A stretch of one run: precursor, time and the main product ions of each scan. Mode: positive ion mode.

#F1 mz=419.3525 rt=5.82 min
strong (>30%): 69.070 81.070 93.070 95.086 107.086 109.101 111.080 119.086 121.101 133.101 135.117 147.117 161.132
medium (5-30%): 55.055 85.065 105.070 159.117 401.341

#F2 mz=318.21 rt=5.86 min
strong (>30%): 318.210
medium (5-30%): 56.965 60.045 69.071 81.070 93.070 95.086 121.101 133.101 135.117 140.097 149.133 159.116 173.132 199.132 216.152 225.158 234.163

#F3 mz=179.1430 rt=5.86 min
strong (>30%): 67.055 79.055 81.070 83.050 91.055 93.070 95.086 97.065 105.070 119.086 133.101 155.975 161.132 179.143
medium (5-30%): 55.055 81.034 83.086 107.086

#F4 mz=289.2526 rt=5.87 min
strong (>30%): 69.070 81.070 95.086 107.086 109.101 119.086 121.101 147.117 161.132 175.148 179.143
medium (5-30%): 83.086 123.117 133.101 135.117 159.117 215.179 271.242

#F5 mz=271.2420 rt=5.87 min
strong (>30%): 95.086 109.101 161.132 201.164 215.179 271.242
medium (5-30%): 81.070 107.086 119.086 121.101 133.101 147.117 149.132 159.117 173.132 175.148 187.148 229.195

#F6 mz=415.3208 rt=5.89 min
strong (>30%): 107.086 109.101 135.117
medium (5-30%): 64.072 67.055 81.070 85.065 93.070 95.086 105.070 119.086 121.101 133.101 147.117 161.132 179.106 181.122 415.322

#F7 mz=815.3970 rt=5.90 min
strong (>30%): 533.215 547.230 561.244 815.397
medium (5-30%): 548.236 562.250 633.300

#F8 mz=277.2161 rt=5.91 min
strong (>30%): 67.055 79.055 81.070 93.070 95.086 107.086 121.101 135.117 149.132 235.169
medium (5-30%): 55.055 69.070 71.086 83.086 91.055 119.086 133.101 277.216

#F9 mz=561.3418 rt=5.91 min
strong (>30%): 229.120 297.182
medium (5-30%): 161.057 230.122 298.185 329.172 543.326 561.339
weak (<5%): 81.071 93.070 106.039 189.089 257.150 329.208 397.233

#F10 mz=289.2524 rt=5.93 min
strong (>30%): 69.070 81.070 95.086 107.086 109.101 119.086 121.101 133.101 135.117 147.117 161.132 175.148 179.143
medium (5-30%): 93.070 123.117 149.132 215.179 271.243

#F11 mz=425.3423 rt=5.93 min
strong (>30%): 81.070 85.065 95.086 107.086 109.101 119.086 121.101 133.101 135.117 145.101 147.117 149.132 159.117 161.132 173.132 175.148 187.148 201.164

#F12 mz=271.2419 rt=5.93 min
strong (>30%): 95.086 109.101 159.117 161.132 201.163 215.179 271.242
medium (5-30%): 64.044 81.070 107.086 119.086 121.101 133.101 145.101 147.117 173.132 175.148 187.148

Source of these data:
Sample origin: Euphorbiaceae
MS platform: Q-Exactive Plus
Preparation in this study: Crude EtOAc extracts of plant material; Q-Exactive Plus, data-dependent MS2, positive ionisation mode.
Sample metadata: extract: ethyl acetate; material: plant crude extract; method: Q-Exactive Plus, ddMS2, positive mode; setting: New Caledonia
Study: New Caledonian Euphorbiaceae part1
Tags: euphorbiaceae, new-caledonia
MassIVE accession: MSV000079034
